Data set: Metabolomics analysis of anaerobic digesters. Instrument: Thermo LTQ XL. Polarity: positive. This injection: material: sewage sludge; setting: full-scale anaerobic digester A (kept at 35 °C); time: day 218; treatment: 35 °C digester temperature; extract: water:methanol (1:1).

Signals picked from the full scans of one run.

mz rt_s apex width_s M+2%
181.028 1205 2.8e5 50 -
287.116 1205 1.2e5 59 -
309.098 1205 8.7e3 9 -
117.113 1205 2.2e4 10 -
354.942 1206 8.9e3 8 -
81.987 1207 3.5e4 21 -
218.996 1207 1.8e4 11 -
200.019 1207 1.1e4 19 -
140.001 1208 2.4e5 51 -
325.072 1208 1.6e4 21 -
268.103 1208 1.4e4 32 -
98.975 1208 1.0e4 5 -
288.118 1209 1.8e4 5 -
146.093 1210 2.3e4 13 -
414.321 1210 2.2e4 10 -
105.042 1210 1.6e4 7 -
82.970 1210 1.0e4 96 -
192.141 1211 5.6e4 309 -
414.953 1211 1.0e4 26 -
158.986 1211 9.3e3 7 -
286.106 1212 1.8e4 19 -
382.028 1212 1.1e4 13 -
164.106 1214 7.0e4 10 -
378.320 1214 8.4e3 10 -
118.086 1215 2.6e4 12 -
158.984 1215 8.9e3 22 -
165.109 1216 2.4e5 14 -
326.066 1216 1.1e4 20 -
105.042 1216 9.1e3 6 -
286.120 1217 2.3e4 29 -
141.005 1218 7.9e3 12 -
524.305 1220 1.1e4 6 -
98.975 1221 1.1e4 13 -
139.989 1222 9.0e3 13 -
302.305 1222 8.3e3 12 -
204.015 1222 1.5e4 6 -
217.104 1223 8.1e3 6 -
194.117 1224 7.8e3 7 -
164.103 1225 2.1e4 21 -
200.026 1225 1.2e4 8 -
